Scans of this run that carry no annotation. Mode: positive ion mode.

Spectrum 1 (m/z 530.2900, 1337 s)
- >50%: 120.9662 / 164.0084 / 367.2844 / 487.2437
- 15-50%: 389.2667 / 441.2379 / 530.2878
- 4-15%: 133.1013
- <4%: 145.9979 / 222.9978

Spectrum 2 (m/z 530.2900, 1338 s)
- >50%: 487.3047
- 4-15%: 163.9620 / 389.3293 / 441.3009 / 484.3741 / 485.3750

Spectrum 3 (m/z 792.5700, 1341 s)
- >50%: 607.6743
- 15-50%: 606.6816 / 774.6996
- 4-15%: 605.6930
- <4%: 300.3239 / 733.6165 / 775.7584

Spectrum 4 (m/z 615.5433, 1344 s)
- >50%: 503.4685
- 15-50%: 476.4409
- 4-15%: 460.4158 / 502.4981
- <4%: 364.3632

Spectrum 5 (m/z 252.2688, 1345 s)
- >50%: 234.2601 / 252.2702
- 15-50%: 81.0496 / 109.0825 / 138.1469 / 210.1979 / 224.2676 / 225.2838 / 235.1992
- 4-15%: 69.0965 / 147.0771 / 152.1505 / 180.2280 / 196.1131 / 215.9286
- <4%: 111.1165 / 139.1302 / 146.1145 / 167.1929 / 207.2326 / 217.2333

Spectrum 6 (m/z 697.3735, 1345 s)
- >50%: 398.2584 / 611.3254 / 639.3207
- 15-50%: 369.1820 / 577.5165 / 583.2576
- 4-15%: 105.0332 / 117.0697 / 120.9664 / 184.0733 / 219.2608 / 259.9326 / 280.8492 / 374.3485 / 433.1540 / 514.3608 / 599.4986 / 638.4817
- <4%: 94.1119 / 139.0348 / 240.7852 / 260.2196 / 506.9093 / 603.8343 / 627.7293

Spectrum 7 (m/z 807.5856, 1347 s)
- >50%: 508.3092 / 720.6484 / 748.7317 / 789.7687
- 15-50%: 325.2302 / 547.5156 / 593.5297 / 605.0969 / 617.8832 / 673.4680 / 675.5060 / 702.7865 / 703.5712 / 705.5864 / 713.5625 / 721.4510 / 722.6271 / 731.7581 / 747.6104 / 749.4012 / 761.9156 / 763.8197 / 772.1777 / 790.7660
- 4-15%: 545.6396 / 569.5012 / 622.6094 / 704.6471

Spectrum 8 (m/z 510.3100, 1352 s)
- >50%: 369.3217
- 15-50%: 367.3267 / 368.3427
- 4-15%: 492.3613

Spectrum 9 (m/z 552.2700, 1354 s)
- >50%: 441.2375 / 506.2618 / 552.2675
- 15-50%: 167.9797 / 184.0733
- 4-15%: 90.9767 / 185.0769 / 185.9903 / 463.2197 / 484.2801 / 509.2247
- <4%: 176.9923

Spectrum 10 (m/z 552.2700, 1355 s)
- >50%: 506.3161
- 15-50%: 441.2938 / 484.3301 / 534.4055
- 4-15%: 184.0353 / 507.2979 / 509.3271 / 535.3317
- <4%: 185.1185 / 485.3991 / 533.4734

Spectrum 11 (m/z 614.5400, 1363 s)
- >50%: 502.4796 / 503.4570
- 15-50%: 475.4528 / 476.4544
- 4-15%: 460.4299 / 501.4856 / 597.4734
- <4%: 140.0867 / 599.5822

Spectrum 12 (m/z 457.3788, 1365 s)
- >50%: 439.3321
- 15-50%: 337.2647 / 401.3709 / 440.3547
- 4-15%: 201.2133 / 207.1470 / 219.1983 / 249.1893 / 251.2400 / 263.1679 / 267.2237 / 271.1311 / 335.2258 / 339.3758 / 353.2339 / 379.3388 / 397.3667 / 398.3856 / 399.2968 / 411.3376 / 421.3372
- <4%: 191.1679 / 237.1328 / 283.2603 / 313.2213 / 319.3209 / 425.4617 / 448.9278

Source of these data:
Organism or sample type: Homo sapiens
Mass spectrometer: LTQ Orbitrap Velos
This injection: material: primary human airway epithelial cells; extract: MPLEx chloroform/methanol, lipid phase; method: lipidomics, positive mode, LC-MS/MS, LTQ Orbitrap Velos; time: 36 h; treatment: icMERS-CoV infection
Data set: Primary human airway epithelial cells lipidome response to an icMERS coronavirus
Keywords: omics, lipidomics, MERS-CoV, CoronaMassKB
